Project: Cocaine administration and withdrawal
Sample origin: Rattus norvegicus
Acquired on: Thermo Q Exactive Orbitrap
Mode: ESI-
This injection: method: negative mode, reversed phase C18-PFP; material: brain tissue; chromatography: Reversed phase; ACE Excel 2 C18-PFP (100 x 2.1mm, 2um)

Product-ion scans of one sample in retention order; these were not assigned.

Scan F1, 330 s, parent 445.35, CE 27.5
strong (>30%): 313.27 415.32
medium (5-30%): 191.07 314.35 416.32 427.44
weak (<5%): 295.25 331.27 428.43

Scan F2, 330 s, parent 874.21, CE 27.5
strong (>30%): 726.66 741.74
medium (5-30%): 726.04 727.70 742.69 752.73 753.50 797.61 811.71 812.69
weak (<5%): 712.69 724.68 752.11 754.46 796.45 822.60

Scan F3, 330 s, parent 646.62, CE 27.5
strong (>30%): 364.46 365.41 390.45 614.65 616.74 617.77 627.63
medium (5-30%): 263.24 347.39 366.38 367.40 391.42 392.39 406.39 598.68 615.64 628.59 629.66

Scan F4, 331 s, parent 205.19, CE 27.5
strong (>30%): 205.15
weak (<5%): 189.15 190.12

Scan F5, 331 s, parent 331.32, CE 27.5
strong (>30%): 313.29
medium (5-30%): 314.20
weak (<5%): 331.23

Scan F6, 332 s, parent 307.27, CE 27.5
strong (>30%): 289.24
medium (5-30%): 290.29
weak (<5%): 263.18 287.45

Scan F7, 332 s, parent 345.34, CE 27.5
strong (>30%): 313.23
medium (5-30%): 314.27 331.31

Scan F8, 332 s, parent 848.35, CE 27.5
strong (>30%): 699.65 700.64 727.51 786.67 798.62
medium (5-30%): 698.62 701.63 725.63 726.77 728.55 770.79 771.48 784.68 786.01 797.13 797.75
weak (<5%): 686.19 713.61

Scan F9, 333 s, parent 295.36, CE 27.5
strong (>30%): 277.32 295.30
medium (5-30%): 155.14 179.08 183.10 195.15 197.20 222.19 223.23 224.97 235.46 236.17 237.04 239.11 266.19 278.29 282.20 293.27

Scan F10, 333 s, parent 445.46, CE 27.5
strong (>30%): 313.29 415.32
medium (5-30%): 191.00 314.28 416.41 427.43
weak (<5%): 295.36 331.21 428.42

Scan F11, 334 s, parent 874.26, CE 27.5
strong (>30%): 726.62 741.64
medium (5-30%): 727.61 742.73 752.70 753.62 811.72 812.52
weak (<5%): 754.54 796.64 797.53 822.40

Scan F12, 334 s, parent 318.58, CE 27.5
strong (>30%): 297.84 298.56 299.55
medium (5-30%): 285.38 318.47
weak (<5%): 303.29 304.26

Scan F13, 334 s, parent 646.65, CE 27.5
strong (>30%): 364.42 365.41 390.41 391.49 614.65 616.69 617.80 627.64
medium (5-30%): 263.32 347.40 366.38 367.45 392.39 406.41 598.68 615.65 628.63 629.61

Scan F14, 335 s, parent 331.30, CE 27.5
strong (>30%): 313.29
medium (5-30%): 314.25
weak (<5%): 331.28

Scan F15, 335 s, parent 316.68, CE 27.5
strong (>30%): 297.54
weak (<5%): 285.40

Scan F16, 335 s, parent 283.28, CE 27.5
strong (>30%): 265.31 283.29
medium (5-30%): 264.63
weak (<5%): 266.32

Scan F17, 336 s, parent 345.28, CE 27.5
strong (>30%): 313.28
medium (5-30%): 314.36 331.28

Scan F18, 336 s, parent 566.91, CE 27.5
strong (>30%): 367.47 475.36 477.50 493.05 493.65 521.75 536.84 548.42 549.66 552.59 565.39
medium (5-30%): 281.23 282.32 283.39 519.74 533.55 535.44 547.47

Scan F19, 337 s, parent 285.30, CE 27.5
strong (>30%): 266.43
medium (5-30%): 228.91 267.36
weak (<5%): 227.23

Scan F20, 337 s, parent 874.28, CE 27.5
strong (>30%): 726.58 741.71
medium (5-30%): 727.70 742.69 752.70 753.54 797.45 812.65
weak (<5%): 752.00 754.44 796.50 811.75

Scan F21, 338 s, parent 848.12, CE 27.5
strong (>30%): 699.60
medium (5-30%): 698.76 700.73 725.10 725.81 727.54 784.63 797.70 798.63
weak (<5%): 488.28 592.46 662.59 726.76 769.53 770.82 786.69 797.03

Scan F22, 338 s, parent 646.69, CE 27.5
strong (>30%): 364.46 365.45 390.38 391.45 614.65 616.72 617.72 627.64
medium (5-30%): 263.27 347.41 366.36 367.41 392.43 406.38 598.66 615.76 628.54 629.68

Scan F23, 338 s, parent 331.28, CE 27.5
strong (>30%): 313.30
medium (5-30%): 314.28 331.31

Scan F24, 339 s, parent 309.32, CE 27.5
strong (>30%): 291.35
medium (5-30%): 250.89 265.10 292.47 309.40
weak (<5%): 183.25 219.03 249.95 279.93 288.09 305.39

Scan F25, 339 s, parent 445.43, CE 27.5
strong (>30%): 313.26 415.40
medium (5-30%): 190.98 314.37 416.44 427.35
weak (<5%): 295.22 331.29 428.42

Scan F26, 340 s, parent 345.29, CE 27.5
strong (>30%): 313.30
medium (5-30%): 314.25
weak (<5%): 331.26

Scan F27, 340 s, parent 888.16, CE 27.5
strong (>30%): 726.67
medium (5-30%): 725.80 739.52 740.58 752.76 765.66 766.54 824.60 825.72 886.59
weak (<5%): 753.60 767.42 809.46 811.61 826.66 827.76

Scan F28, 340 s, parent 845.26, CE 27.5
strong (>30%): 698.68 713.51 783.90 784.72 808.41
medium (5-30%): 282.35 383.47 486.54 684.94 724.59 769.20 770.00 770.70 782.47 795.53 809.54 812.51 827.36

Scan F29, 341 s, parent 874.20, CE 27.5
strong (>30%): 726.71 741.65
medium (5-30%): 726.03 742.69 752.65 753.58 811.72
weak (<5%): 712.68 727.66 796.44 797.66 812.71

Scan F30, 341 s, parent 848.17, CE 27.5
strong (>30%): 699.63
medium (5-30%): 698.59 700.58 725.57 726.73 727.55 784.60 786.03 786.69 797.74 798.63
weak (<5%): 769.66 770.84 796.39

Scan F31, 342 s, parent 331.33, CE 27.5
strong (>30%): 313.31
medium (5-30%): 314.27
weak (<5%): 331.29

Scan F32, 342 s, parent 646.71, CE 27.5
strong (>30%): 364.44 365.45 390.42 391.45 614.56 616.64 617.65
medium (5-30%): 263.21 347.33 366.42 367.49 392.51 406.45 407.48 598.69 615.62 627.57 628.66

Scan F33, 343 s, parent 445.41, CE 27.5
strong (>30%): 313.35 415.40
medium (5-30%): 191.01 314.42 416.46 427.38
weak (<5%): 295.24 331.32 428.43

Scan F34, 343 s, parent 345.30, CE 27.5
strong (>30%): 313.29
medium (5-30%): 314.23 331.28

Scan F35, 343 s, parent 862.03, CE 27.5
strong (>30%): 699.60 713.55 739.53 740.56 798.57 800.60
medium (5-30%): 698.60 700.65 714.61 725.47 770.78 783.45 799.59 801.65 811.72 824.61 825.68 826.73

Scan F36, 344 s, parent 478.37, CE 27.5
strong (>30%): 281.24
medium (5-30%): 282.31

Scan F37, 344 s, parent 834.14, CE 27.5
strong (>30%): 700.65 701.70 742.73 743.71 772.65
medium (5-30%): 686.53 699.62 702.68 711.57 741.76 744.77 772.02 773.57
weak (<5%): 672.57 712.48 770.59 774.67 798.60

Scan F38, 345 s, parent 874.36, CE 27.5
strong (>30%): 726.57 741.73
medium (5-30%): 727.76 742.68 752.58 753.52 754.50 797.50 811.88 812.68
weak (<5%): 712.56 796.53

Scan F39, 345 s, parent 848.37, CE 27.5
strong (>30%): 699.59 727.54 786.46
medium (5-30%): 698.83 700.62 701.62 725.94 726.91 728.60 771.48 797.74 798.78
weak (<5%): 447.23 686.63 712.94 713.58 770.83 772.57

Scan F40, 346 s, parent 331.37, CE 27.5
strong (>30%): 313.33
medium (5-30%): 314.28 331.31

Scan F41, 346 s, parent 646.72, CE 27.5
strong (>30%): 365.46 390.38 391.38 616.69 617.64
medium (5-30%): 263.11 347.37 364.51 366.36 367.33 392.52 406.40 598.65 614.65 615.67 627.60 628.61 629.59

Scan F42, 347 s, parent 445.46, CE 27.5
strong (>30%): 313.27 415.38
medium (5-30%): 190.96 314.39 416.48 427.34
weak (<5%): 295.23 331.30 428.44

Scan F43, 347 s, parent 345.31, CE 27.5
strong (>30%): 313.32
medium (5-30%): 314.31
weak (<5%): 331.31

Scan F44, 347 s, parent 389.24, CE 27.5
strong (>30%): 297.21 315.11
weak (<5%): 271.31

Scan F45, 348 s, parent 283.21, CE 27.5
strong (>30%): 174.06 199.01 265.19
medium (5-30%): 83.08 108.94 135.01 159.10 161.11 163.17 173.28 187.05 189.17 213.97 255.08 263.31 264.50 266.31 283.24

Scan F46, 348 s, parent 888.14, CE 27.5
strong (>30%): 726.54
medium (5-30%): 739.51 740.56 752.76 765.57 766.60 824.44 825.68 826.67
weak (<5%): 811.86 827.45

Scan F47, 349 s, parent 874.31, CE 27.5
strong (>30%): 726.56 741.73
medium (5-30%): 727.55 742.66 752.71 753.66 797.54 812.67
weak (<5%): 712.49 754.81 811.60

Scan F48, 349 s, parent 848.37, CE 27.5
strong (>30%): 699.65 727.45 786.49
medium (5-30%): 447.23 698.89 700.80 701.66 713.56 725.59 728.53 771.37 797.57 798.61
weak (<5%): 686.53 714.67 772.68 784.42 828.42

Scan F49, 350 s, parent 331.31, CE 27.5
strong (>30%): 313.43
medium (5-30%): 314.31
weak (<5%): 331.26

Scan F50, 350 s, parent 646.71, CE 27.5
strong (>30%): 364.39 365.37 390.50 391.47 614.67 616.70 617.70
medium (5-30%): 237.25 263.22 347.34 366.45 367.43 392.50 406.48 598.72 615.61 627.66 628.61

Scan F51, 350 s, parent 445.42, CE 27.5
strong (>30%): 313.33 415.31
medium (5-30%): 190.97 314.29 416.36 427.41
weak (<5%): 295.28 331.21 428.38

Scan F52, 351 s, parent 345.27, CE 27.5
strong (>30%): 313.28
medium (5-30%): 314.26
weak (<5%): 331.29

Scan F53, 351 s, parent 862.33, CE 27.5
strong (>30%): 700.66 713.48 714.61 739.59 740.62 741.68 798.55 799.78 800.69 824.56 825.72
medium (5-30%): 698.80 699.71 770.92 783.72 810.64 811.62 826.72

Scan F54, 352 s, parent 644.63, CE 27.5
strong (>30%): 365.36 390.40 614.65 627.58
medium (5-30%): 235.34 261.24 347.39 363.67 364.41 366.41 388.39 391.42 406.40 596.70 612.65 613.80 615.64 626.85

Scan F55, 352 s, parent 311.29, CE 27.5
strong (>30%): 293.40
medium (5-30%): 182.91 197.01 279.50 290.12 294.43 311.33
weak (<5%): 181.16 184.11 235.17 247.21 278.04 295.98

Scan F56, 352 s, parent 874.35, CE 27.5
strong (>30%): 726.56 741.65
medium (5-30%): 727.64 742.78 752.78 753.60 797.52 811.97 812.70
weak (<5%): 712.75 741.00 754.46 796.70

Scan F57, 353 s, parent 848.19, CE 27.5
strong (>30%): 699.65 700.56 727.53 786.53 797.80 798.69
medium (5-30%): 406.58 662.59 686.65 698.79 701.47 725.60 726.81 728.45 770.67 771.43
weak (<5%): 772.52 784.74

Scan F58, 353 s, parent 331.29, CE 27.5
strong (>30%): 313.31
medium (5-30%): 314.34
weak (<5%): 331.35

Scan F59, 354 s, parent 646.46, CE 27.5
strong (>30%): 364.34 365.43 390.44 614.65 616.65 617.67
medium (5-30%): 263.19 347.28 366.40 367.44 391.46 392.51 406.45 598.64 615.88 627.63 628.65 629.65

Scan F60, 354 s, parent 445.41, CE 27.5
strong (>30%): 313.27 415.36
medium (5-30%): 191.00 314.31 416.37 427.36
weak (<5%): 295.25 331.33 428.39

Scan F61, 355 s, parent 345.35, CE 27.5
strong (>30%): 313.24
medium (5-30%): 314.22 331.28

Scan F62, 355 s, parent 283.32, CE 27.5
strong (>30%): 265.13 283.19
medium (5-30%): 194.90 239.25 253.25 266.23
weak (<5%): 134.88 150.99 166.97 209.34 223.43 238.56 240.32 251.14 252.30 255.26 263.15

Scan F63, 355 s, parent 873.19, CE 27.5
strong (>30%): 741.62
medium (5-30%): 724.65
weak (<5%): 725.60

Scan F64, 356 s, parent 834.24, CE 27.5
strong (>30%): 699.77 700.64 701.69 742.74 743.71 772.53
medium (5-30%): 686.56 702.69 713.62 741.63 744.72 773.53
weak (<5%): 672.72 711.63 712.76 774.55 783.72 798.55

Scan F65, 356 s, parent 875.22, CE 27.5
strong (>30%): 726.62 727.62 741.77 742.72 753.57 812.65
medium (5-30%): 743.78 752.94 754.53 797.48 811.92
weak (<5%): 712.58 713.61 739.46

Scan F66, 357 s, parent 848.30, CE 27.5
strong (>30%): 700.70 727.54 786.53
medium (5-30%): 698.50 699.63 701.61 713.59 725.62 728.48 771.39 785.85 797.70 798.64
weak (<5%): 406.44 447.37 772.66 784.36 796.31

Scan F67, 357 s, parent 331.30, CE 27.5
strong (>30%): 313.36
medium (5-30%): 314.29
weak (<5%): 331.31

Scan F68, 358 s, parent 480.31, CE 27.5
strong (>30%): 409.37 424.29
medium (5-30%): 408.32 423.50
weak (<5%): 421.41 425.28 437.37

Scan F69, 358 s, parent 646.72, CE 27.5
strong (>30%): 364.42 365.38 390.42 614.55 616.71 617.69 627.64
medium (5-30%): 237.20 263.31 347.38 366.38 367.43 391.44 392.36 406.37 598.68 615.61 628.56

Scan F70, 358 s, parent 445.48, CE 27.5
strong (>30%): 313.29 415.33
medium (5-30%): 191.11 314.31 416.34 427.43
weak (<5%): 295.31 331.29 428.41

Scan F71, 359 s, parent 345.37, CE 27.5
strong (>30%): 313.28
medium (5-30%): 314.28
weak (<5%): 331.30

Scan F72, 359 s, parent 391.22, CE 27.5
strong (>30%): 299.22 317.20

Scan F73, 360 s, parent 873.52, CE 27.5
strong (>30%): 726.73 741.74
medium (5-30%): 724.66 725.67 742.81
weak (<5%): 751.68 752.70 810.67 811.63

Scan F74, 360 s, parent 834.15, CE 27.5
strong (>30%): 699.80 700.62 701.65 742.72 743.69 772.61
medium (5-30%): 686.63 702.75 712.69 741.80 744.55 771.88 773.58
weak (<5%): 392.51 473.87 711.39 770.63 798.44
